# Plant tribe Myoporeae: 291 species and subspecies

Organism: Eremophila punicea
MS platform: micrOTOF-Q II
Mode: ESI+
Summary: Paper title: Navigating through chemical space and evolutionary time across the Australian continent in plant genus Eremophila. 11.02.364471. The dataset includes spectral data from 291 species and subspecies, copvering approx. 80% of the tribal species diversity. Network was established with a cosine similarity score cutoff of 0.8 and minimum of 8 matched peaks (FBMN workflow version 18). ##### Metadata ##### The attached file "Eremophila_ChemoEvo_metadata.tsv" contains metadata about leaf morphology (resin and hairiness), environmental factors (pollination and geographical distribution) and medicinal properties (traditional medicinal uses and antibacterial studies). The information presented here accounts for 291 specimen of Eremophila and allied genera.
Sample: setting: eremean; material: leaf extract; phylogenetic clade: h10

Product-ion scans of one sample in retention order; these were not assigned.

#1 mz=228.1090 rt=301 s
91.053 37
97.028 100
97.064 34
109.101 23
119.085 41
147.081 83
148.086 20
165.092 21
175.075 37
193.086 37

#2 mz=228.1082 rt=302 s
91.054 50
95.050 23
97.029 100
97.064 39
109.100 45
119.086 72
137.097 17
147.080 89
175.077 44
193.085 50

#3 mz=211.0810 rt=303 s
91.053 56
95.048 11
95.086 10
97.029 100
97.064 20
105.071 29
109.102 14
119.086 61
147.081 46
175.080 12

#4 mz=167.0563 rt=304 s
71.050 78
77.038 68
79.055 21
81.034 90
85.029 27
91.055 69
92.056 17
93.070 64
95.012 100
99.044 75

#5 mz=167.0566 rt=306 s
71.049 67
77.039 78
79.053 22
81.033 100
91.055 78
93.070 67
95.013 95
99.044 62
103.053 18
121.064 19

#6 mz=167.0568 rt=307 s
71.050 59
77.038 70
79.055 24
81.033 100
85.028 27
91.053 93
93.070 38
95.013 70
99.044 64
103.054 22

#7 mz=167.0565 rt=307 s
71.049 88
77.039 66
79.053 27
81.033 73
91.054 81
93.070 54
95.012 100
99.044 57
103.054 18
121.064 24

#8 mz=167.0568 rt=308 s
71.048 80
77.038 93
79.054 21
81.034 93
91.055 77
93.069 75
95.012 100
99.044 55
121.064 25
149.059 20

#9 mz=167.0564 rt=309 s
71.049 73
77.038 76
79.053 18
81.033 100
85.028 25
91.054 66
93.069 71
95.013 82
99.044 50
121.062 19

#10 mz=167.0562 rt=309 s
71.049 84
77.038 98
79.053 34
81.033 100
85.028 21
91.055 79
93.069 60
95.013 97
99.044 79
121.063 24

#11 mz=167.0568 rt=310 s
71.049 94
77.039 79
81.034 88
85.028 32
91.055 87
93.069 68
95.013 100
99.044 78
103.054 32
121.064 28

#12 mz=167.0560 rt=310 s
71.049 83
77.038 100
81.033 93
85.028 27
91.054 87
93.070 72
95.013 91
99.044 78
103.054 23
121.067 20

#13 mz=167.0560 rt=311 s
71.049 83
77.038 77
79.054 21
81.033 100
85.029 24
91.054 70
93.069 66
95.012 94
99.044 66
103.055 29

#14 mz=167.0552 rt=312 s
71.049 66
77.039 81
79.054 26
81.033 87
85.030 22
91.055 85
93.069 72
95.013 100
99.044 65
121.065 26

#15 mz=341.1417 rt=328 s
67.052 20
83.049 23
93.073 14
95.050 11
111.045 100
121.100 46
125.059 17
139.040 93
149.096 25
167.108 39

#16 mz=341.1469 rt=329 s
81.069 21
83.050 16
111.043 100
121.103 26
125.061 18
139.039 84
140.039 11
149.096 42
157.050 11
167.111 34

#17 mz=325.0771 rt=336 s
85.026 7
93.073 9
97.027 7
123.040 14
135.048 7
145.029 8
161.057 8
163.039 100
164.044 9
183.065 15

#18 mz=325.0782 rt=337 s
67.052 8
85.030 6
97.028 7
125.060 9
139.039 9
145.032 13
163.040 100
167.070 9
167.136 5
183.069 12

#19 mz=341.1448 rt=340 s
67.054 19
81.070 15
83.050 15
95.086 13
111.045 100
121.101 36
139.040 99
149.097 34
157.051 14
167.106 45

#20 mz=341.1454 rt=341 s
81.069 15
83.049 18
111.044 100
121.028 11
121.101 41
125.060 15
139.039 99
149.097 23
157.050 13
167.107 43

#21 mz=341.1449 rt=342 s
81.069 12
83.048 16
93.070 14
95.049 16
111.044 100
121.101 36
125.059 18
139.039 80
149.098 29
167.107 38

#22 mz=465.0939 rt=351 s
69.032 6
85.028 17
97.027 11
127.040 16
152.107 6
177.078 6
223.069 7
293.151 7
303.050 100
304.050 17

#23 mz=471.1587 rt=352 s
71.049 25
85.028 46
129.055 21
147.071 6
163.039 100
164.043 7
177.052 5
181.051 5
325.088 7
325.135 4

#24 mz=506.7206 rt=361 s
113.068 50
146.058 58
149.093 64
177.054 96
180.082 96
252.125 51
268.139 58
311.150 51
477.715 51
498.233 100

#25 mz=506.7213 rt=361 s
74.060 62
115.087 55
149.096 78
180.089 100
407.697 55
484.720 61
485.238 76
490.212 55
492.707 98
498.285 65

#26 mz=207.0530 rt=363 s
89.040 8
91.054 36
95.013 100
97.061 12
109.068 8
119.047 18
121.036 7
147.047 9
147.081 10
165.085 9

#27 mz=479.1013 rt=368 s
163.039 15
317.066 100
318.068 15
319.077 4

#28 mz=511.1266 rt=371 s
135.035 4
145.029 6
155.036 7
173.043 13
177.055 100
178.059 9
179.076 4
203.096 4
321.091 11
339.108 6

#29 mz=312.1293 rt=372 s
121.065 10
125.060 43
151.030 5
161.060 5
167.070 100
168.075 7
185.094 7
213.094 6
241.082 6
259.098 5

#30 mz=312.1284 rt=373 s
79.055 10
93.068 9
97.061 6
125.060 47
126.063 6
149.060 6
149.094 9
167.071 100
168.076 13
241.089 7

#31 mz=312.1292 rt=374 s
79.054 11
95.012 6
107.047 10
121.105 9
125.060 55
149.089 7
167.071 100
168.077 14
195.089 6
213.094 9

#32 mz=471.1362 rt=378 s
71.049 7
123.042 4
124.077 4
142.084 12
152.047 4
163.039 100
164.044 12
165.034 4
181.045 6
325.137 4

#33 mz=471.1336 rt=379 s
71.048 12
142.089 18
143.088 6
145.030 6
149.096 5
163.041 100
164.037 12
311.194 5
313.162 5

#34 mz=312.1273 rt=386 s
69.033 7
93.069 9
97.029 8
107.055 10
121.064 13
121.099 7
125.060 32
149.058 11
167.070 100
168.078 16

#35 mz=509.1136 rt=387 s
85.026 11
97.026 5
149.093 6
167.105 5
177.048 6
183.119 5
207.063 6
347.074 100
348.077 26
349.081 6

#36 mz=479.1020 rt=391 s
85.028 13
97.027 7
145.049 3
317.065 100
318.070 13

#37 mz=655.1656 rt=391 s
85.029 14
129.055 10
145.047 4
147.068 5
347.077 100
348.075 28
509.116 4
530.653 4

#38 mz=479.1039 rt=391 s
85.029 12
97.029 3
127.040 5
317.065 100
318.068 16
319.073 3

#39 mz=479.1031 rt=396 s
85.029 11
97.029 3
127.040 3
145.050 3
317.065 100
318.068 17

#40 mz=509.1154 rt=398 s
85.027 8
135.049 5
140.032 6
145.050 5
167.128 4
177.056 12
347.072 100
347.179 5
348.078 24
349.085 8

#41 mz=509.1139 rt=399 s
85.029 10
91.040 3
97.026 4
145.048 8
177.053 5
347.075 100
348.078 17
349.076 3

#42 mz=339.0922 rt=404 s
69.042 6
81.033 5
85.026 5
97.026 10
133.067 4
145.028 38
149.071 5
177.056 100
178.059 17
262.151 4

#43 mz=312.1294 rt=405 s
119.087 26
147.079 31
165.090 31
167.070 39
175.077 25
181.050 37
213.091 28
241.087 35
259.096 100
277.104 45

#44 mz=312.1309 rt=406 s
97.030 33
119.085 31
147.081 25
165.090 40
175.077 26
181.049 36
213.090 34
241.085 47
259.096 100
277.107 33

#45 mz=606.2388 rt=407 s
149.108 8
277.108 100
278.108 20
293.108 9
295.117 53
296.124 10
312.149 54
313.151 13
315.090 7
463.120 8

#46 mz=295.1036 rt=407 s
91.053 70
97.028 100
109.100 54
119.087 69
147.082 93
165.089 34
175.075 71
185.096 42
213.095 53
259.097 83

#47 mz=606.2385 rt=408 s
149.093 6
277.106 100
278.115 17
293.109 5
295.120 46
296.125 9
301.071 8
312.145 52
313.148 9
315.103 7

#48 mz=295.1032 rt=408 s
91.055 43
97.029 74
119.087 69
137.059 31
147.080 100
175.077 86
185.098 32
213.091 45
241.088 43
259.096 86

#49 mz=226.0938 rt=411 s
79.054 10
91.055 11
93.070 18
107.084 51
117.069 11
121.063 19
135.081 100
149.061 22
163.074 36
191.071 50

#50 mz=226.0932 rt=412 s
91.054 16
93.070 14
107.087 39
117.069 11
121.066 18
135.047 9
135.080 100
149.059 25
163.076 41
191.071 50

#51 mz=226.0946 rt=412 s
91.055 11
107.085 46
117.070 15
121.065 13
135.045 8
135.080 100
136.084 9
149.063 25
163.076 38
191.068 57

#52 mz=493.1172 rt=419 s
177.055 16
331.081 100
332.080 23
332.187 5
333.091 6
339.102 3

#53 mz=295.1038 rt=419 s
91.054 49
97.028 76
111.009 26
119.086 60
147.081 100
175.075 59
185.097 43
213.090 61
241.085 37
259.097 92

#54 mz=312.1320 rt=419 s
97.028 34
119.086 22
147.081 32
165.089 32
175.073 33
213.091 48
241.086 38
259.097 100
260.098 21
277.107 25

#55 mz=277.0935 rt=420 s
95.012 42
97.027 41
105.070 46
111.009 100
119.086 53
147.080 68
175.077 38
185.095 40
213.092 45
259.097 40

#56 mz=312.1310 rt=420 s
97.029 22
119.086 22
147.080 23
165.090 36
175.072 22
213.094 38
231.100 20
241.086 39
259.096 100
277.104 25

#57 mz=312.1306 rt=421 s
119.086 19
147.080 25
165.092 22
175.076 27
213.090 27
231.099 21
241.086 37
259.096 100
260.100 22
277.109 20

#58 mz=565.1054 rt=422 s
85.028 8
105.019 7
109.028 7
127.039 10
145.050 16
159.028 8
177.064 6
317.063 100
318.061 19
318.157 7

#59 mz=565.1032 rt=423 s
85.030 8
105.016 3
109.027 10
127.038 14
145.049 6
159.029 7
231.048 6
317.067 100
318.072 11
319.075 5

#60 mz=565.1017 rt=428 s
81.032 4
85.028 10
109.027 8
127.039 18
145.050 6
159.031 7
177.050 4
231.049 4
317.065 100
318.068 27

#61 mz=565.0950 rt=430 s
85.030 10
105.015 6
109.031 5
127.039 15
145.049 7
159.024 11
231.046 10
317.064 100
318.066 22
527.159 4

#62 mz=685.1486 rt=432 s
147.083 6
177.058 13
207.068 32
207.136 7
235.202 5
317.064 100
318.073 16
391.134 5

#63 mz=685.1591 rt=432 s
177.053 5
207.064 21
311.146 4
317.064 100
318.066 26
319.128 4
342.118 5
369.123 4
595.253 4

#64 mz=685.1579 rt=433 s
179.043 3
207.064 25
208.069 5
244.737 4
317.065 100
318.073 19
350.122 4
369.135 7

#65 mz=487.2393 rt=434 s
93.066 5
107.083 5
145.047 5
149.096 100
150.101 11
159.107 8
167.107 21
293.136 6
293.187 6
311.149 23

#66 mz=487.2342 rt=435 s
93.067 5
96.087 4
141.091 4
149.095 100
150.102 12
167.107 19
177.059 4
293.141 11
311.147 27
312.179 7

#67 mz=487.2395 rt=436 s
141.089 12
145.050 4
149.096 100
150.099 6
159.099 4
167.106 24
168.108 5
293.141 12
311.144 24
312.151 6

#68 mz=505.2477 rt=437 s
81.070 10
141.090 13
149.097 100
150.104 9
159.099 10
167.106 41
293.145 11
311.145 57
312.148 13
329.155 24

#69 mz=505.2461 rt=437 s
81.070 10
121.102 11
141.095 10
149.096 100
150.105 18
167.106 37
293.134 11
311.151 42
312.149 10
329.158 18

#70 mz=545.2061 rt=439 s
141.090 5
175.079 3
177.055 8
207.065 100
208.068 14
225.078 5
327.157 4
351.125 4
369.123 15
370.125 4

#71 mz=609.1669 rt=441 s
65.032 4
85.030 11
177.057 11
207.062 8
207.098 4
225.208 4
301.069 100
302.071 20
493.725 4

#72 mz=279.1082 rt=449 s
81.034 9
95.012 100
105.071 24
133.062 18
147.080 9
159.119 9
169.101 10
191.107 9
215.103 14
243.102 10

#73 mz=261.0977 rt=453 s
95.013 100
96.017 9
105.071 13
111.044 8
119.086 10
147.081 8
151.075 7
161.057 5
225.093 8
243.099 11

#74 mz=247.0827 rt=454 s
85.030 22
95.013 100
109.066 42
119.047 13
125.063 24
131.081 12
138.064 12
149.059 12
161.060 20
229.090 11

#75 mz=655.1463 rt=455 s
177.055 21
207.067 4
317.064 100
318.069 17
339.107 5

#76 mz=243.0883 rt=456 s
95.013 100
96.014 9
105.073 18
119.087 9
128.061 6
147.079 16
161.064 8
182.075 9
197.102 7
225.078 10

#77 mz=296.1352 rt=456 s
95.013 100
105.069 10
119.086 9
147.081 10
175.077 15
215.108 16
225.090 9
243.102 78
244.105 13
261.112 11

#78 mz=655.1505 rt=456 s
177.053 20
317.063 100
318.070 12
319.067 3
339.105 4

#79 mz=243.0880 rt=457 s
95.013 100
96.015 7
103.055 7
105.071 16
119.084 15
133.063 5
147.082 8
155.085 5
175.073 8
183.081 6

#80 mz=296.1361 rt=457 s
95.012 100
97.029 9
133.066 12
147.079 14
175.077 17
215.109 18
225.092 10
243.102 82
244.104 15
261.109 14

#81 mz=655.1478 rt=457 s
145.034 3
177.055 21
178.059 5
317.066 100
318.074 22
319.068 6
339.113 6

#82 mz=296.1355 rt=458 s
95.013 100
133.063 11
147.079 12
175.076 16
197.092 17
215.106 17
225.092 11
243.102 80
244.107 12
261.110 13

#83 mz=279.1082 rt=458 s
95.013 100
96.016 7
97.028 8
105.070 11
147.081 8
169.100 7
175.076 8
197.097 13
225.093 7
243.103 15

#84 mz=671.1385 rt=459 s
177.053 21
207.065 100
207.145 7
208.069 20
225.101 6
303.043 9
305.169 5
339.118 6
351.102 10
369.105 16

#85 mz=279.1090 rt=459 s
95.013 100
97.029 13
105.070 13
147.081 10
169.101 19
175.074 9
197.097 25
215.108 11
225.091 11
243.099 25

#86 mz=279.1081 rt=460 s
95.012 100
97.028 20
125.061 15
167.070 22
169.100 48
187.111 14
197.097 46
215.109 17
225.091 18
243.102 40

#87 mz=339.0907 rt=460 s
81.032 5
97.026 14
123.040 9
133.062 7
145.030 29
163.084 6
177.054 100
178.059 10
178.128 5
183.064 16

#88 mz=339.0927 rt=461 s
83.047 6
93.069 8
97.029 7
123.043 7
137.056 8
145.031 30
177.056 100
178.060 20
183.064 11
243.092 4

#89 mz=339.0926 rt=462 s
81.033 4
83.049 4
85.026 5
117.036 7
123.050 5
145.029 25
177.054 100
178.057 10
183.067 7
195.074 5

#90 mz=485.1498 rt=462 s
71.048 23
85.028 48
129.056 23
147.066 8
177.053 100
178.062 17
208.078 7
339.104 15
340.100 6
468.268 6

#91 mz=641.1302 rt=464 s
145.028 5
177.054 100
177.123 3
178.057 15
303.049 17
304.052 4
321.098 9
322.132 4
339.108 14
339.160 4

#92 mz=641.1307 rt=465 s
145.028 6
177.055 100
178.057 15
303.050 16
304.054 3
321.096 9
339.111 10

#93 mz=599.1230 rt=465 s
119.082 8
121.028 100
122.034 9
127.041 10
139.039 16
265.070 30
283.083 21
313.072 7
317.068 56
318.068 14

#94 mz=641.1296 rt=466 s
145.027 3
177.054 100
178.059 11
303.051 13
321.095 10
339.107 19

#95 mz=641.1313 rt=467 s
163.039 11
177.056 100
178.057 15
303.052 15
321.097 11
339.102 18
339.159 6
340.104 4

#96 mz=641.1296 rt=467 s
145.029 4
163.040 5
177.054 100
178.057 13
303.052 13
304.055 4
321.098 8
339.112 12
340.113 3

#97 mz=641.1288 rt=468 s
145.029 6
163.045 6
177.055 100
178.057 7
303.044 18
317.060 3
321.103 8
339.105 11
340.112 4

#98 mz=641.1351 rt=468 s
145.029 6
163.037 15
177.055 100
178.059 9
195.063 5
303.051 16
304.064 5
321.091 9
339.103 12
340.142 4

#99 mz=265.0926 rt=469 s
85.027 18
91.054 9
95.013 100
99.043 12
111.044 13
123.042 19
137.067 10
145.064 9
161.067 12
163.074 26

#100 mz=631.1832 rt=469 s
81.068 25
121.029 20
149.095 84
167.106 86
293.138 21
303.049 100
304.057 16
311.146 33
329.164 35
347.074 21
